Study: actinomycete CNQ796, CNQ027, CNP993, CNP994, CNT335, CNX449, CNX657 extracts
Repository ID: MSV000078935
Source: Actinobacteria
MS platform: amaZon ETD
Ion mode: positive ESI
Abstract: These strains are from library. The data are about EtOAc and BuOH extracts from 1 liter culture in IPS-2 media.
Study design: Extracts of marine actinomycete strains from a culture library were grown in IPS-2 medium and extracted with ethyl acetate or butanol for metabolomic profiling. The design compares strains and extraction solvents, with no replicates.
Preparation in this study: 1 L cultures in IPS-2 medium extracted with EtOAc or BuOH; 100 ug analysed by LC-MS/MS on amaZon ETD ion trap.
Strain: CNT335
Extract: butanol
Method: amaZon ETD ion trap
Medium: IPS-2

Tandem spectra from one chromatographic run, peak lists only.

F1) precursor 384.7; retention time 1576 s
121.4 26
271.2 40
289.2 28
319.4 25
321.4 26
338.4 35
351.3 26
352.2 47
359.9 28
361.7 29
363.3 28
363.8 44
365.2 51
366.4 100
367.3 87
371.0 26
373.5 57
373.9 26

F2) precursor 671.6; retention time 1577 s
338.4 26
427.2 24
552.6 31
567.3 26
578.5 24
614.3 26
636.5 29
639.0 45
641.5 38
649.5 23
651.3 31
653.4 24
654.1 24
655.3 60
660.0 44
660.5 69
662.8 29
669.5 100

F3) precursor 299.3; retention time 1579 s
239.3 26
243.3 51
245.3 52
257.0 31
257.4 17
258.0 22
258.9 46
264.4 23
268.1 16
272.2 21
276.0 46
278.0 27
280.2 43
281.1 100
281.4 20
282.3 71
283.8 28
289.3 20

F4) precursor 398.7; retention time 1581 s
281.8 35
289.2 53
296.3 48
302.1 41
338.4 90
339.3 42
340.4 48
361.4 52
373.7 41
376.6 69
378.9 36
379.4 94
380.3 74
380.7 100
381.3 97
382.3 47
388.1 53
389.9 60

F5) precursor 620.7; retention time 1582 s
324.3 30
339.3 33
349.2 46
465.2 28
498.3 35
504.3 29
524.3 39
561.4 40
565.3 48
565.7 30
586.1 45
588.0 36
596.2 48
598.8 38
601.4 62
603.5 100
604.7 36
607.2 37

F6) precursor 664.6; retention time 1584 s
337.3 12
339.3 100
339.6 16
475.3 15
495.3 27
496.3 22
523.5 69
524.6 32
551.4 87
552.3 15
555.2 13
607.4 86
608.5 32
629.4 16
645.4 46
646.2 18
647.3 41
654.9 15

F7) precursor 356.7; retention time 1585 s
285.0 11
289.2 100
294.3 14
315.3 23
323.1 18
325.4 15
333.3 18
334.0 15
335.0 11
337.0 12
337.8 14
338.4 12
339.4 21
340.2 14
341.3 14
347.2 19
348.2 12
350.6 22

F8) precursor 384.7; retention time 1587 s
267.4 23
311.1 21
338.4 23
342.4 25
348.5 26
351.0 24
352.3 31
363.9 26
365.1 32
366.3 100
366.7 27
367.4 72
367.6 24
368.3 46
373.8 46
374.3 21
374.9 24
377.1 29

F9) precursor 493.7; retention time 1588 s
177.2 13
195.2 65
299.4 22
300.3 7
339.3 10
367.5 5
401.2 65
402.3 12
422.5 19
453.7 8
469.8 6
471.8 22
475.3 100
475.6 10
476.3 23
476.8 6
477.3 9
479.5 44

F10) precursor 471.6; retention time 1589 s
299.3 33
300.3 9
359.3 2
435.3 100
435.6 12
436.3 30
436.6 5
437.3 4
449.8 2
452.3 3
453.3 56
453.6 8
454.2 10
454.7 2
471.7 3

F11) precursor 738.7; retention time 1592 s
539.3 43
547.8 99
548.2 45
548.7 60
554.8 100
555.3 42
645.4 25
648.2 31
659.5 25
662.4 26
671.4 34
717.2 33
719.3 40
721.5 27
729.5 58
730.0 67
731.4 27
738.6 59

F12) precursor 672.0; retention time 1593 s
331.2 44
581.4 42
599.2 41
609.3 39
625.0 39
626.4 43
630.6 52
636.5 41
653.2 46
655.4 100
655.7 52
657.9 39
659.3 71
661.0 39
662.1 80
664.7 67
665.9 44
670.4 54

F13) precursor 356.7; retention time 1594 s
236.8 13
243.2 12
244.2 11
269.1 15
283.3 12
289.2 100
289.4 11
299.4 11
314.9 11
321.1 15
323.2 11
332.8 11
334.0 17
334.8 22
337.2 25
340.3 26
347.8 14
356.8 12

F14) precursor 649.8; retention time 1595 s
325.3 55
353.5 30
383.2 35
463.4 58
464.5 36
499.4 39
515.2 52
567.5 33
568.5 38
593.5 39
603.3 61
604.3 33
626.6 34
630.4 49
631.6 100
632.5 35
633.3 47
634.3 40

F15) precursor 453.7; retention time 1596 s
299.3 9
313.3 10
314.4 3
435.3 100
435.6 19
436.3 40
436.5 5
437.3 7

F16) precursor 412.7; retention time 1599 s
269.3 22
301.2 20
311.3 19
314.6 17
352.5 64
353.5 29
355.7 22
356.2 32
367.5 30
382.9 28
388.2 18
393.3 37
394.4 37
395.4 100
396.3 35
399.8 21
400.3 18
404.7 24

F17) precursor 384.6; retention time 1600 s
235.2 30
271.2 22
282.4 27
316.1 25
338.4 28
348.3 27
350.3 29
352.4 25
356.3 28
361.5 22
363.7 21
365.3 48
366.3 100
366.6 22
367.2 58
369.5 35
373.6 23
376.2 25

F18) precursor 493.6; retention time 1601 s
177.2 14
195.2 90
195.4 9
299.3 20
339.3 10
366.5 6
401.2 73
401.5 7
402.3 9
422.5 20
453.8 8
471.8 30
475.3 100
475.5 14
476.3 21
477.4 9
479.5 44
479.8 7

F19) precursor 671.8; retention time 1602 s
349.0 62
604.5 39
625.4 49
627.7 59
637.2 49
639.0 43
640.6 38
650.1 53
652.3 58
652.9 88
653.5 73
654.5 100
655.4 57
656.4 38
664.7 85
665.3 53
666.4 51
669.5 50

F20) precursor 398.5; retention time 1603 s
289.1 28
296.3 25
299.2 28
334.3 18
338.4 42
340.4 20
352.4 40
361.4 16
364.5 19
366.3 24
374.6 19
379.3 100
379.8 51
380.3 49
381.4 42
382.2 24
384.3 21
388.4 16

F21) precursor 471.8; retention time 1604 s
299.3 41
299.6 4
300.3 10
435.3 100
435.5 18
436.3 30
436.6 3
437.3 5
453.3 65
453.6 11
454.3 8
454.7 2
463.9 2
471.7 5

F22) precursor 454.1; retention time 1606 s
299.3 10
313.4 13
314.3 2
435.3 100
435.6 19
436.3 50
436.6 6
437.3 10

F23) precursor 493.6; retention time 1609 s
177.2 12
195.2 67
299.3 21
300.3 7
339.3 12
366.5 8
367.5 6
401.2 62
402.2 9
422.6 12
453.8 9
469.7 7
471.8 34
475.3 100
475.6 6
476.3 22
477.3 11
479.6 31

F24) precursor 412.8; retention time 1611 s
301.1 34
333.3 19
338.5 37
352.4 72
354.7 22
356.3 38
366.4 22
380.4 21
389.8 22
393.3 47
393.9 26
394.4 36
395.4 100
396.3 59
397.3 21
401.3 38
402.9 25
404.2 25

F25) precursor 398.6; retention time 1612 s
289.2 71
296.4 77
297.3 21
299.3 35
338.3 43
340.4 44
352.4 32
361.3 37
362.3 38
374.7 58
376.7 24
379.3 100
379.8 60
380.4 32
381.3 56
382.5 35
383.7 25
387.8 31

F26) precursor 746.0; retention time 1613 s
432.1 30
546.8 36
554.8 100
555.3 77
663.6 37
677.6 57
685.9 36
688.6 34
699.4 36
700.4 41
723.5 32
724.4 37
727.2 45
728.9 40
729.5 33
736.5 97
737.0 83
737.5 31

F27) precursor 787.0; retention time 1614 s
491.4 34
547.5 32
558.4 23
599.7 31
689.6 36
695.0 23
704.3 24
707.1 35
727.8 27
748.6 34
749.4 24
750.5 65
755.5 100
764.0 62
767.4 29
769.3 33
776.9 35
777.8 45

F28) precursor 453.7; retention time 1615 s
299.3 9
300.3 3
313.4 13
435.3 100
435.5 12
436.3 43
436.5 8
437.3 9

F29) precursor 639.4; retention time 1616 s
313.2 90
375.3 29
385.4 29
421.3 33
449.3 38
496.4 31
525.6 37
553.3 94
554.4 30
580.5 32
587.7 31
596.5 32
603.4 30
604.2 32
619.4 52
620.5 79
621.3 100
622.7 42

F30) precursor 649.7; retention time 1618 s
187.3 25
295.3 23
321.2 23
325.2 23
431.3 20
463.4 100
464.4 31
485.4 27
497.4 21
499.4 39
515.3 19
567.5 49
593.4 22
603.5 20
612.8 20
631.5 96
632.5 42
633.2 44

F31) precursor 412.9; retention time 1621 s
301.1 37
338.4 20
343.1 19
348.2 16
352.5 58
361.0 21
366.1 14
367.4 15
369.1 15
373.7 15
391.6 20
393.3 28
394.4 22
395.4 100
397.3 27
402.3 16
403.3 28
405.8 15

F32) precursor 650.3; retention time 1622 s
227.2 19
325.3 38
431.3 24
463.4 63
464.5 27
497.3 16
499.4 36
515.2 24
553.4 17
567.4 30
568.4 18
579.4 15
603.4 22
630.4 15
631.5 100
632.6 30
633.4 37
640.4 15

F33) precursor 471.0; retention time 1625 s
299.3 35
299.6 3
300.3 9
328.4 2
435.3 100
435.5 15
436.2 21
436.4 3
451.3 5
453.3 40
453.7 8
454.3 5
455.2 2

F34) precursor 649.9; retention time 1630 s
187.3 18
227.3 15
323.3 18
325.4 27
327.3 13
381.3 13
431.3 31
463.5 92
464.5 22
485.5 18
497.4 13
499.4 25
567.5 60
568.4 19
593.4 24
631.5 100
632.5 43
633.4 33

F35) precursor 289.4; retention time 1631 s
177.3 11
233.2 100
233.4 8
234.2 14
247.0 4
265.0 4
265.9 3
268.0 2
270.2 3
271.2 2
278.4 3

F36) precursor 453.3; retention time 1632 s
299.3 10
300.3 2
313.3 14
314.3 4
393.3 3
435.3 100
435.6 12
436.3 54
436.5 7
437.3 13

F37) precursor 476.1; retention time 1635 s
289.2 18
329.3 12
400.7 11
401.2 24
415.2 100
416.2 26
433.3 88
434.3 18
434.8 16
443.2 21
447.5 12
451.1 12
451.7 15
454.7 14
456.1 14
457.7 16
458.6 15
459.6 16

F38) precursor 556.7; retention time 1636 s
270.3 18
289.2 100
290.2 19
294.9 19
509.3 39
510.3 18
534.8 20
537.5 55
538.0 23
539.3 20
540.0 16
540.7 18
541.3 16
542.1 30
543.0 17
546.8 16
547.6 18
549.5 17

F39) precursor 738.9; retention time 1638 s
547.8 37
548.3 14
548.8 18
555.3 25
556.4 16
671.5 100
672.5 19
685.8 13
688.8 35
692.5 17
697.6 14
703.0 20
716.4 14
719.6 13
721.0 18
721.5 15
730.0 18
738.6 22

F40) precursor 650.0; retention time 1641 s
187.3 15
227.3 27
323.3 15
343.2 15
431.4 20
457.3 17
463.5 100
464.4 31
485.3 25
499.4 34
515.3 21
553.4 16
567.5 60
568.5 23
593.4 14
631.5 89
632.5 81
633.4 24

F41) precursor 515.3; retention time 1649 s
199.1 25
250.2 4
301.3 5
329.2 7
423.2 100
423.4 10
424.2 19
454.3 4
468.2 5
474.6 5
479.8 4
492.6 8
493.1 4
496.6 14
497.4 6
497.7 6
505.4 6
506.6 4

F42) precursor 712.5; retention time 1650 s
333.1 11
335.3 18
383.1 10
401.2 13
469.3 22
525.3 100
525.6 12
526.3 12
527.3 21
537.4 58
538.5 11
539.4 24
571.6 15
669.5 10
692.5 15
693.5 30
695.5 18
696.5 11

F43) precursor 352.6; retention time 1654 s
309.1 3
315.2 3
329.3 100
329.6 7
330.4 43
330.8 13
331.5 6
331.8 4
332.2 3
332.8 7
333.3 10
334.3 7
335.3 11
336.4 4
337.3 4
338.9 4
342.6 3
343.7 4

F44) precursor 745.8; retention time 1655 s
546.8 26
547.9 53
555.3 100
621.5 35
661.5 41
662.5 28
664.8 26
677.6 26
699.4 28
708.5 39
719.4 29
724.5 35
728.7 27
729.9 40
735.0 31
735.5 41
736.5 36
737.4 29

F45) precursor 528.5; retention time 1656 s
366.4 25
412.5 53
437.3 24
468.4 43
498.3 26
501.4 30
507.6 38
508.3 27
509.2 61
509.7 23
510.5 47
514.3 45
515.9 29
516.4 27
517.1 61
519.7 100
520.1 26
520.6 34

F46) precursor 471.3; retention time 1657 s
299.3 37
299.6 4
300.3 7
300.5 2
434.5 2
435.3 100
435.6 12
436.3 27
436.5 5
437.3 3
449.1 2
451.3 3
451.7 2
452.5 5
453.3 46
453.7 6
454.2 9

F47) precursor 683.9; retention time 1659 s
349.1 20
419.2 20
465.2 13
546.5 17
557.3 27
597.4 100
598.3 29
622.0 23
639.5 23
641.3 21
647.1 14
648.4 16
663.6 21
664.5 29
665.6 20
666.1 24
666.7 15
670.6 23

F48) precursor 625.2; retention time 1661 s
252.8 52
307.3 43
375.2 75
465.4 53
511.7 42
513.4 61
523.4 44
562.5 47
567.2 72
585.5 40
589.3 65
602.9 45
605.6 63
607.5 98
607.8 56
615.3 53
615.8 80
623.5 100

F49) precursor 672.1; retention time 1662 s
231.1 35
333.4 54
356.9 35
359.1 34
485.4 34
535.4 45
559.0 46
600.6 55
616.6 50
633.1 35
637.1 49
643.1 100
647.8 52
659.9 54
663.3 58
669.4 41
670.5 53
672.4 43

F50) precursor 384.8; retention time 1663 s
272.4 26
273.1 28
296.3 27
296.8 29
310.3 27
338.4 61
339.3 30
343.4 36
347.2 32
348.4 29
351.1 28
352.3 41
360.8 53
365.3 70
366.3 60
367.3 63
367.9 100
368.6 41

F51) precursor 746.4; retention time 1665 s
467.0 43
493.2 45
494.3 49
505.2 54
509.3 38
537.6 100
554.8 52
555.3 59
555.8 46
561.6 39
603.5 57
659.4 43
662.5 41
677.4 48
679.5 47
705.6 39
735.6 41
737.4 69

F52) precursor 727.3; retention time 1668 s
547.3 14
601.3 24
628.6 11
641.4 59
642.4 18
656.9 12
669.4 14
671.6 100
686.5 12
688.8 13
691.7 15
702.5 13
705.3 13
706.5 14
707.5 17
709.0 11
709.7 13
711.3 11

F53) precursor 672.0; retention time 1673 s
247.0 47
348.9 61
375.1 43
436.1 45
491.6 48
533.4 46
553.5 40
571.0 43
600.9 41
631.3 100
642.5 84
651.0 46
651.5 41
654.1 49
656.8 36
657.5 41
669.3 76
669.7 51

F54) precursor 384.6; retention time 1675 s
323.2 61
324.4 91
329.0 44
340.2 62
341.1 49
344.8 56
353.7 60
359.9 49
360.7 83
362.6 51
365.3 44
366.3 82
366.6 76
367.6 100
368.4 75
369.8 62
373.7 49
375.6 47

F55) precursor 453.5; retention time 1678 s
299.3 11
313.4 9
393.3 2
435.3 100
435.5 13
436.3 48
436.5 6
437.3 9

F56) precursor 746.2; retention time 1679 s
506.2 49
537.5 60
546.4 60
554.8 74
555.4 100
555.8 48
603.6 41
661.5 36
662.5 69
677.6 50
678.5 48
717.9 44
726.4 64
730.6 36
735.6 35
736.0 46
738.0 83
738.5 59

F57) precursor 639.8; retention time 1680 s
313.3 36
359.3 15
375.2 16
391.1 17
449.3 21
467.3 19
503.4 17
510.9 18
513.3 35
553.3 68
554.4 39
576.7 19
582.2 22
595.0 16
602.9 20
604.3 24
621.3 100
621.7 20

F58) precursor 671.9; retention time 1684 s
233.1 15
404.3 19
421.5 24
468.9 22
503.4 16
571.5 19
589.8 18
605.3 23
613.3 27
626.4 16
651.2 17
651.7 30
652.8 17
653.4 15
654.9 19
655.4 15
663.0 33
669.5 100

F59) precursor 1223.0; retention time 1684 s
716.0 3
878.1 14
1040.2 40
1040.4 2
1041.2 3
1098.3 2
1222.9 100
1223.2 40

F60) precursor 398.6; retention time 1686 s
199.3 26
271.2 18
296.4 46
299.2 60
329.7 16
334.4 18
338.5 38
340.3 20
352.4 22
361.3 17
362.3 19
373.9 17
374.7 19
379.3 100
380.3 36
380.7 18
381.5 30
382.3 19
